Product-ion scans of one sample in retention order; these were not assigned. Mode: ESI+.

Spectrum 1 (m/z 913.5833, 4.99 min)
Mass: 913.583; 911.566; 801.498; 800.496; 592.444; 577.378; 499.286; 496.333; 480.355; 479.354; 478.307; 477.299; 366.263; 320.144; 318.225; 296.188; 295.183; 182.086
int: 100; 1; 1; 3; 1; 1; 1; 1; 1; 2; 1; 1; 2; 2; 1; 1; 2; 2

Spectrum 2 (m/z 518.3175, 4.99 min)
Mass: 518.317; 502.323; 460.246; 459.242; 318.225; 313.257; 258.089; 185.046; 184.043; 146.945; 124.959; 104.062; 86.047
int: 4; 2; 8; 28; 5; 6; 2; 4; 100; 7; 5; 23; 6

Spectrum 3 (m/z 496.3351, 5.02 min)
Mass: 496.335; 478.324; 313.257; 258.088; 185.046; 184.043; 124.960; 104.062; 86.047
int: 14; 4; 5; 3; 7; 100; 6; 20; 5

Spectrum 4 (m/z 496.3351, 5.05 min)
Mass: 496.334; 478.323; 313.255; 258.090; 185.046; 184.043; 124.959; 104.062; 86.048
int: 14; 3; 3; 3; 8; 100; 7; 17; 6

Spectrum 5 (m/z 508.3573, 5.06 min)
Mass: 508.356; 506.330; 506.264; 505.358; 505.311; 337.260; 322.245; 321.244; 320.241; 318.224; 280.243; 277.198; 212.070; 211.067; 210.082; 196.060; 195.059; 184.041
int: 100; 4; 2; 2; 2; 2; 1; 8; 45; 7; 1; 1; 2; 4; 3; 2; 7; 1

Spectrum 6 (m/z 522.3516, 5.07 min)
Mass: 522.352; 504.340; 339.275; 258.089; 185.047; 184.043; 124.960; 104.063; 86.048
int: 17; 4; 3; 3; 6; 100; 5; 21; 4

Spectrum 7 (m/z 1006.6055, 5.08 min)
Mass: 1006.607; 894.523; 893.518; 713.426; 670.402; 669.403; 571.333; 570.328; 544.336; 523.355; 522.351; 488.289; 477.299; 388.213; 377.168; 320.147; 275.120; 184.045
int: 100; 1; 2; 2; 2; 1; 2; 1; 1; 1; 5; 1; 1; 1; 1; 1; 1; 1

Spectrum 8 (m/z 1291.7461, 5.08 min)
Mass: 1291.749; 1289.739; 1288.750; 872.546; 760.457; 759.453; 758.453; 670.409; 669.394; 583.342; 576.367; 570.324; 544.334; 523.358; 522.354; 477.303; 318.224; 184.044
int: 100; 2; 2; 2; 2; 4; 2; 2; 2; 2; 2; 2; 5; 2; 8; 2; 2; 2

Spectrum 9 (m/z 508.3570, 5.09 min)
Mass: 508.357; 506.326; 505.398; 505.311; 505.213; 449.187; 339.277; 321.242; 320.239; 319.228; 318.227; 267.194; 211.069; 210.083; 196.066; 195.059; 133.062; 120.039
int: 100; 15; 5; 6; 3; 4; 7; 12; 42; 5; 18; 3; 7; 8; 6; 20; 3; 4

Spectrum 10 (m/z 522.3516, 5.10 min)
Mass: 522.353; 504.341; 339.276; 258.089; 185.046; 184.043; 124.959; 104.062; 86.048
int: 14; 3; 4; 2; 6; 100; 6; 20; 3

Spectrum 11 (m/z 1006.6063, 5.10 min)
Mass: 1006.607; 1004.595; 1003.582; 893.514; 744.469; 741.445; 713.419; 670.402; 592.363; 576.375; 571.332; 570.331; 544.332; 522.352; 477.304; 377.168; 320.143; 295.182
int: 100; 1; 2; 3; 1; 1; 2; 1; 1; 2; 3; 1; 1; 4; 1; 2; 2; 1

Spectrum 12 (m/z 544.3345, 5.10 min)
Mass: 544.337; 542.318; 541.319; 487.263; 486.261; 485.258; 483.241; 462.202; 461.198; 441.230; 340.274; 339.275; 318.227; 266.115; 195.060; 146.945; 104.062; 86.047
int: 20; 3; 3; 4; 22; 100; 5; 6; 29; 3; 3; 21; 9; 3; 4; 19; 25; 6

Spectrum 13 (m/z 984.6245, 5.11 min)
Mass: 980.623; 741.442; 740.440; 670.405; 669.397; 606.460; 571.331; 570.328; 493.369; 487.287; 477.305; 389.216; 388.213; 380.278; 377.171; 360.214; 275.118; 178.055
int: 9; 11; 19; 17; 41; 16; 35; 100; 18; 23; 12; 13; 51; 10; 14; 16; 32; 18

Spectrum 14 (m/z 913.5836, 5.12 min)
Mass: 913.585; 911.570; 910.566; 800.497; 592.438; 497.336; 496.335; 480.358; 479.354; 461.197; 438.289; 366.263; 320.145; 318.224; 253.170; 250.141; 249.136; 184.043
int: 100; 5; 5; 4; 7; 6; 14; 6; 14; 4; 5; 9; 10; 4; 6; 4; 4; 4

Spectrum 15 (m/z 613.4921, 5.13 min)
Mass: 320.237; 319.228; 318.224; 196.062; 195.059
int: 5; 19; 100; 3; 29

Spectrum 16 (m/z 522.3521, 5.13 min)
Mass: 522.355; 520.353; 504.340; 339.274; 320.239; 318.226; 258.088; 210.083; 185.046; 184.043; 124.960; 104.062
int: 17; 3; 3; 3; 3; 2; 3; 5; 5; 100; 3; 18

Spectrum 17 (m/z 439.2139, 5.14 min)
Mass: 439.214; 437.311; 437.219; 436.289; 339.281; 320.243; 293.152; 273.129; 263.222; 195.058; 176.961; 173.098; 170.088; 142.049; 135.077; 133.063; 119.043; 95.038
int: 100; 4; 7; 2; 3; 3; 2; 2; 2; 3; 33; 3; 2; 6; 2; 3; 2; 2

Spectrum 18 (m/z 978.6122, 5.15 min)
Mass: 978.611; 976.598; 975.603; 909.551; 865.518; 658.458; 642.407; 546.368; 545.369; 544.338; 543.332; 432.276; 320.188; 320.143; 319.185; 275.193; 263.191; 263.154
int: 100; 3; 3; 2; 2; 3; 2; 2; 4; 2; 3; 2; 4; 3; 17; 2; 5; 2

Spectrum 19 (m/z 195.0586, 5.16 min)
Mass: 195.059; 139.031; 138.028; 123.002; 110.028; 108.996; 83.011
int: 29; 6; 100; 15; 25; 3; 6

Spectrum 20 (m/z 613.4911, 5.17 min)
Mass: 321.245; 320.240; 319.228; 318.224; 196.061; 195.058
int: 3; 17; 20; 100; 4; 42

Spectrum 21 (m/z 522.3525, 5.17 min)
Mass: 520.355; 520.333; 519.259; 504.342; 339.275; 320.240; 318.225; 258.090; 210.082; 195.058; 185.046; 184.043; 124.960; 104.062; 86.048
int: 3; 2; 2; 3; 3; 7; 3; 4; 6; 3; 5; 100; 5; 17; 5

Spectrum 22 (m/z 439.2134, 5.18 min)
Mass: 439.214; 437.196; 436.246; 357.225; 339.275; 325.198; 305.205; 253.130; 242.094; 209.138; 195.061; 176.961; 154.974; 142.046; 137.096; 95.041; 83.036; 80.982
int: 100; 22; 4; 4; 6; 6; 8; 5; 4; 9; 9; 33; 9; 5; 4; 4; 6; 4

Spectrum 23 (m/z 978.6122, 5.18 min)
Mass: 978.612; 910.558; 909.550; 663.407; 659.462; 658.456; 546.370; 545.365; 433.238; 432.277; 321.148; 320.189; 320.146; 319.185; 275.191; 264.193; 263.191; 239.152
int: 38; 3; 6; 4; 4; 13; 6; 13; 7; 10; 4; 15; 19; 100; 11; 3; 25; 6

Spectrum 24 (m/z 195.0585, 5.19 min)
Mass: 195.059; 139.031; 138.028; 123.002; 110.028; 108.996; 83.011
int: 27; 7; 100; 14; 24; 4; 5

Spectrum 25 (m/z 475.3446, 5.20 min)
Mass: 475.343; 473.367; 473.330; 473.283; 320.240; 318.226; 302.228; 265.171; 263.216; 197.069; 196.065; 195.056; 176.042; 109.057
int: 11; 7; 4; 3; 3; 2; 5; 4; 2; 10; 100; 7; 2; 3

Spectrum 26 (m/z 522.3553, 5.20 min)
Mass: 520.358; 519.402; 519.250; 504.341; 463.214; 462.214; 460.243; 339.272; 320.240; 318.223; 258.088; 210.084; 195.060; 185.047; 184.043; 124.960; 104.063; 86.047
int: 4; 3; 3; 4; 3; 5; 3; 6; 8; 2; 3; 5; 5; 4; 100; 4; 14; 2

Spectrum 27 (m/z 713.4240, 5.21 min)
Mass: 713.427; 711.504; 711.420; 711.354; 601.340; 600.335; 487.243; 419.176; 418.247; 415.234; 320.239; 319.231; 318.224; 317.189; 286.097; 277.197; 263.150; 195.058
int: 100; 4; 7; 3; 10; 25; 4; 9; 5; 8; 38; 4; 29; 4; 3; 4; 6; 15

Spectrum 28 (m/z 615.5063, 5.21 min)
Mass: 321.244; 320.240; 319.226; 318.224; 196.063; 195.058
int: 12; 61; 20; 100; 3; 10

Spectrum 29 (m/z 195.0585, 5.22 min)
Mass: 195.058; 139.031; 138.028; 123.002; 110.028; 108.996; 83.011
int: 28; 6; 100; 12; 21; 4; 6

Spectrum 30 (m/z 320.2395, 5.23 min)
Mass: 320.240; 318.224; 306.131; 290.108; 277.095; 264.109; 225.081; 219.096; 219.026; 216.091; 95.997
int: 100; 42; 3; 3; 2; 4; 3; 3; 3; 3; 3

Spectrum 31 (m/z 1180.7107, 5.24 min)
Mass: 1180.710; 1178.676; 1177.660; 1176.688; 874.586; 761.504; 648.414; 647.413; 577.377; 576.374; 522.352; 479.303; 478.309; 477.301; 395.266; 296.185; 295.185; 182.089
int: 100; 2; 1; 1; 1; 2; 1; 1; 2; 2; 1; 1; 2; 3; 1; 1; 1; 2

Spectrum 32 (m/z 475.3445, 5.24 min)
Mass: 475.343; 473.327; 473.269; 473.201; 472.247; 320.240; 302.222; 210.120; 210.089; 197.068; 196.065; 195.058; 182.086; 180.112; 154.976; 138.027; 86.048; 80.982
int: 14; 7; 6; 6; 5; 9; 5; 7; 6; 4; 100; 96; 4; 5; 4; 6; 4; 4

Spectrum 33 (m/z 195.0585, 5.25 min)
Mass: 195.059; 139.031; 138.028; 123.002; 110.028; 108.996; 83.011
int: 29; 7; 100; 14; 24; 3; 7

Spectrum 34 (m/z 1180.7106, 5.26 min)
Mass: 1180.710; 1178.698; 1177.706; 1176.697; 1109.656; 761.504; 760.506; 649.413; 648.424; 578.377; 577.377; 576.373; 478.305; 477.303; 395.263; 296.190; 295.182; 182.088
int: 100; 1; 1; 1; 1; 1; 1; 1; 1; 1; 2; 2; 3; 3; 1; 1; 1; 1

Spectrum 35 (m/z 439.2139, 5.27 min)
Mass: 439.216; 437.195; 436.201; 367.118; 339.269; 306.263; 297.050; 209.139; 176.961; 163.005; 154.086; 151.078; 109.060; 95.998; 95.045; 81.019
int: 35; 100; 8; 5; 9; 17; 6; 6; 17; 8; 7; 6; 7; 5; 6; 6

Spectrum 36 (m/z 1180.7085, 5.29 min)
Mass: 1180.713; 1178.689; 1177.701; 1109.663; 762.514; 761.496; 760.500; 649.417; 648.416; 647.412; 577.381; 576.372; 478.310; 477.301; 394.254; 367.269; 296.187; 295.183
int: 100; 2; 1; 1; 1; 2; 1; 1; 2; 1; 2; 2; 3; 2; 1; 1; 1; 2

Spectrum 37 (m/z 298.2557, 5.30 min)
Mass: 253.174; 243.115; 225.139; 197.103; 191.077; 183.084; 171.084; 169.069; 163.078; 159.084; 155.049; 146.070; 145.065; 131.046; 119.043; 107.041; 105.025; 95.039
int: 41; 19; 88; 33; 54; 19; 14; 56; 29; 20; 16; 18; 100; 22; 52; 28; 49; 23

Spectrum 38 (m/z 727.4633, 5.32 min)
Mass: 727.465; 725.436; 724.520; 195.058; 184.044
int: 100; 1; 1; 3; 1

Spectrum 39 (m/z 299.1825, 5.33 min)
Mass: 299.184; 253.174; 243.115; 225.138; 211.121; 197.103; 191.078; 169.068; 163.078; 159.083; 147.081; 145.064; 131.046; 119.044; 107.041; 105.027; 95.039; 93.024
int: 36; 32; 18; 81; 23; 34; 44; 70; 25; 15; 15; 100; 14; 53; 31; 24; 14; 12

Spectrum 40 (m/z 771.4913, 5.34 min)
Mass: 771.492; 769.513; 769.453; 768.505; 749.446; 683.436; 461.191; 437.201; 195.059; 133.048
int: 100; 1; 1; 1; 1; 1; 1; 1; 2; 1

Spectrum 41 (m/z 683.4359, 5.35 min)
Mass: 683.436; 680.487; 437.194; 195.059
int: 100; 1; 1; 1

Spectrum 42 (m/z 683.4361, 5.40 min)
Mass: 683.437; 681.473; 681.405; 681.246; 680.492; 520.256; 519.256; 367.214; 334.259; 331.217; 321.237; 293.222; 277.197; 263.212; 221.112; 195.059; 133.047; 89.013
int: 100; 1; 1; 1; 2; 1; 2; 1; 1; 1; 1; 1; 1; 1; 1; 5; 2; 1

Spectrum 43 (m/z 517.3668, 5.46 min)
Mass: 517.367; 515.324; 515.238; 514.246; 475.204; 437.199; 307.091; 195.059; 186.968; 184.043; 163.007; 160.039; 120.944
int: 100; 1; 1; 1; 1; 3; 1; 2; 1; 2; 1; 1; 1

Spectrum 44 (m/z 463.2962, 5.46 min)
Mass: 463.296; 461.365; 461.323; 461.271; 461.202; 460.285; 436.352; 435.356; 390.315; 385.281; 377.176; 337.149; 219.051; 195.059; 183.034; 170.083; 124.897; 123.075
int: 100; 1; 2; 2; 4; 1; 1; 1; 1; 1; 1; 2; 1; 1; 1; 1; 1; 1

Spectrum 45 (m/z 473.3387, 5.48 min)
Mass: 473.338; 471.290; 419.234; 364.162; 363.158; 338.261; 308.096; 307.093; 305.138; 302.229; 270.124; 252.027; 251.023; 197.059; 196.064; 195.057; 160.041; 96.001
int: 100; 1; 1; 1; 11; 1; 1; 14; 1; 2; 1; 2; 11; 1; 3; 3; 1; 1

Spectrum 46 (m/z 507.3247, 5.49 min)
Mass: 507.325; 505.362; 505.311; 505.227; 504.353; 397.089; 381.175; 341.256; 320.244; 243.098; 232.069; 225.107; 224.101; 196.061; 195.059; 126.997; 120.038; 95.996
int: 100; 1; 2; 2; 2; 1; 2; 1; 1; 1; 1; 2; 2; 1; 6; 1; 1; 1

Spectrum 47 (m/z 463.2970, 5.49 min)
Mass: 463.298; 461.362; 461.289; 461.199; 460.330; 385.280; 337.148; 318.223; 280.242; 195.057; 180.929; 171.032; 160.985; 160.044; 149.058; 134.964; 126.996; 124.897
int: 100; 3; 4; 6; 2; 1; 2; 2; 2; 2; 1; 2; 2; 1; 1; 7; 1; 3

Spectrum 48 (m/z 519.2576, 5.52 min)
Mass: 519.257; 517.368; 516.328; 437.194; 363.158; 251.022; 195.060; 184.043; 134.964; 104.948; 104.062
int: 100; 25; 1; 1; 1; 1; 2; 3; 1; 1; 1

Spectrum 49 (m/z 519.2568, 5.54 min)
Mass: 519.257; 517.366; 437.200; 363.158; 251.026; 195.056; 184.043; 134.962
int: 100; 11; 1; 2; 1; 1; 1; 1

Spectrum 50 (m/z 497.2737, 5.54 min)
Mass: 497.275; 495.314; 495.223; 494.320; 494.221; 442.212; 441.209; 385.143; 343.211; 329.947; 235.070; 202.060; 196.058; 195.057; 184.044; 104.947
int: 100; 2; 2; 8; 2; 7; 34; 3; 2; 2; 1; 1; 2; 6; 4; 3

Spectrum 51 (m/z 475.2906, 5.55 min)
Mass: 473.337; 420.228; 419.223; 365.169; 364.162; 363.159; 325.107; 309.100; 308.096; 307.092; 302.224; 252.025; 251.025; 195.057; 174.983; 151.037; 147.078
int: 46; 4; 7; 2; 18; 76; 2; 4; 20; 100; 2; 10; 82; 7; 3; 2; 3

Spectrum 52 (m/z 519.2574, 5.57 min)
Mass: 519.258; 517.370; 438.204; 437.194; 363.157; 307.089; 251.028; 195.058; 184.858; 184.043; 163.003
int: 100; 14; 1; 3; 1; 1; 1; 2; 1; 5; 1

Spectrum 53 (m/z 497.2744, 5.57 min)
Mass: 497.275; 495.386; 495.322; 495.269; 443.224; 442.211; 441.207; 435.291; 309.097; 282.090; 196.064; 195.059; 193.132; 184.040; 172.042; 134.964; 104.948
int: 100; 3; 6; 3; 4; 6; 43; 3; 4; 3; 4; 10; 3; 7; 4; 5; 6

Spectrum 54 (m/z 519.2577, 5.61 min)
Mass: 519.257; 517.369; 517.264; 517.230; 517.183; 437.193; 355.113; 337.089; 239.063; 238.115; 223.069; 195.058; 189.020; 184.042; 163.009; 142.016; 134.967; 107.007
int: 100; 29; 2; 1; 1; 6; 1; 2; 1; 4; 1; 8; 1; 9; 3; 1; 2; 1

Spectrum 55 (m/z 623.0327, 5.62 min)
Mass: 623.032; 621.451; 620.443; 619.441; 558.015; 541.005; 540.003; 477.983; 475.984; 457.978; 455.980; 415.964; 413.966; 393.957; 331.942; 290.909; 289.923; 195.059
int: 100; 11; 66; 40; 25; 10; 73; 25; 15; 5; 14; 13; 9; 11; 7; 5; 6; 8

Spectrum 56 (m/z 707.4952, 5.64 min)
Mass: 707.496; 705.492; 705.419; 685.457; 619.436; 619.302; 618.519; 519.257; 377.249; 327.116; 291.140; 268.980; 196.059; 195.059; 95.997
int: 100; 3; 1; 1; 1; 1; 1; 1; 1; 1; 1; 1; 1; 3; 1

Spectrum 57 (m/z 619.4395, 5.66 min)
Mass: 619.439; 617.481; 558.015; 541.006; 540.002; 477.980; 475.987; 457.979; 455.979; 415.962; 413.968; 393.959; 351.946; 333.934; 331.940; 291.924; 195.059
int: 100; 1; 3; 1; 10; 3; 2; 1; 1; 1; 2; 2; 1; 1; 1; 1; 3

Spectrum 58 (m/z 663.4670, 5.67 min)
Mass: 663.467; 661.481; 661.405; 660.476; 641.415; 497.278; 377.257; 366.220; 336.236; 311.126; 284.065; 236.100; 228.954; 222.085; 195.058; 194.087
int: 100; 3; 2; 2; 2; 1; 1; 1; 1; 1; 1; 1; 1; 1; 12; 2

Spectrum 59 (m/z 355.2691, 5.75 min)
Mass: 355.269; 353.305; 308.248; 307.244; 296.078; 255.088; 195.062; 189.016; 186.965; 163.006; 135.003; 134.965; 104.950; 95.038; 82.023; 72.028
int: 100; 7; 11; 9; 4; 4; 4; 4; 4; 18; 4; 6; 5; 7; 4; 8

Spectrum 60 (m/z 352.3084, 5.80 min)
Mass: 350.278; 350.153; 308.252; 307.246; 195.058; 186.966; 174.066; 163.003; 123.077; 120.947; 104.948; 96.050
int: 8; 9; 6; 20; 8; 27; 7; 9; 5; 9; 100; 5

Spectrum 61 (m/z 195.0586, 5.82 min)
Mass: 195.059; 139.031; 138.028; 123.002; 110.028; 108.996; 83.011
int: 30; 7; 100; 13; 22; 4; 7

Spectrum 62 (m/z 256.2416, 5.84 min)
Mass: 256.242; 254.088; 228.107; 174.999; 169.082; 156.030; 124.021; 116.064; 104.948; 102.047; 100.030; 88.025; 83.036
int: 100; 5; 5; 6; 5; 6; 7; 8; 11; 5; 7; 7; 5

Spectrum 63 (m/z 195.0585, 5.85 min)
Mass: 195.058; 139.031; 138.028; 123.002; 110.028; 108.996; 83.011
int: 31; 6; 100; 13; 24; 4; 6

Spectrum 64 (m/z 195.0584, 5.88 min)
Mass: 195.058; 139.031; 138.028; 123.002; 110.028; 108.996; 83.011
int: 32; 6; 100; 14; 25; 3; 8

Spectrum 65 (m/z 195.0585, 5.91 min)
Mass: 195.059; 139.031; 138.028; 123.002; 110.028; 108.996; 83.011
int: 30; 5; 100; 13; 24; 3; 6

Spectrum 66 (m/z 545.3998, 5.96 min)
Mass: 545.399; 384.209; 383.206; 353.247; 325.198; 195.059; 191.000; 184.859; 160.984; 156.954; 134.965; 104.949
int: 100; 7; 16; 2; 4; 9; 2; 4; 3; 2; 5; 3

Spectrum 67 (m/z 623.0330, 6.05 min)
Mass: 623.031; 621.185; 558.013; 541.010; 540.002; 478.987; 477.987; 475.989; 457.978; 455.984; 415.961; 413.968; 393.961; 353.939; 351.946; 349.949; 331.936; 195.057
int: 100; 6; 28; 7; 87; 5; 22; 15; 6; 12; 14; 10; 20; 6; 6; 5; 11; 5

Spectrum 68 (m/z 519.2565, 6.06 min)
Mass: 519.256; 517.393; 383.209; 369.283; 268.977; 195.060; 186.967; 184.859; 184.043; 163.003; 144.990; 134.965; 120.946; 104.948; 104.060
int: 100; 5; 4; 4; 4; 12; 9; 9; 6; 3; 4; 6; 6; 10; 4

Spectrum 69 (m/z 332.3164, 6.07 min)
Mass: 332.315; 241.248; 240.246; 104.989; 104.947; 91.007
int: 90; 17; 100; 5; 5; 99

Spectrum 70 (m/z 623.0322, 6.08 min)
Mass: 623.032; 558.016; 541.000; 540.001; 478.986; 477.982; 475.984; 455.983; 415.964; 413.967; 397.219; 393.965; 351.947; 350.159; 322.159; 304.155; 247.912; 195.059
int: 100; 25; 12; 76; 8; 23; 16; 13; 13; 15; 10; 7; 6; 5; 10; 10; 6; 16

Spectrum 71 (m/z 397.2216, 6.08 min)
Mass: 397.226; 395.207; 395.162; 327.203; 326.196; 325.196; 267.095; 237.034; 200.989; 199.058; 195.059; 191.035; 134.967; 128.912
int: 30; 6; 8; 12; 30; 100; 7; 6; 6; 5; 7; 6; 10; 6

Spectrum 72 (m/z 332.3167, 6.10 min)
Mass: 332.317; 241.247; 240.244; 201.068; 92.011; 91.006
int: 76; 25; 100; 5; 7; 95

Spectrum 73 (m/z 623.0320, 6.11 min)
Mass: 623.034; 558.013; 540.995; 540.004; 477.981; 475.985; 457.976; 455.984; 415.966; 413.967; 393.961; 353.943; 331.937; 311.933; 289.918; 195.059; 184.862; 134.960
int: 100; 20; 7; 79; 28; 12; 8; 18; 8; 10; 10; 4; 5; 5; 5; 11; 4; 5

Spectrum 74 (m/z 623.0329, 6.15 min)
Mass: 623.030; 621.349; 558.012; 540.002; 477.981; 475.987; 455.985; 415.963; 413.962; 393.960; 351.944; 331.938; 329.941; 311.932; 291.920; 290.911; 195.056; 160.986
int: 85; 6; 22; 100; 37; 15; 16; 8; 9; 13; 9; 8; 6; 5; 7; 7; 14; 6

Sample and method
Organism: Paenibacillus peoriae
Acquired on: impact HD
Study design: Bacterial strains (Paenibacillus peoriae, Pseudomonas fluorescens and an unknown Paenibacillus) were grown on ground coffee and sampled over a time course of 0 to 7 days. Coffee without inoculum serves as a matrix control.
Sample: material: ground coffee culture extract; time: day 0; extract: 50% methanol in water
Project: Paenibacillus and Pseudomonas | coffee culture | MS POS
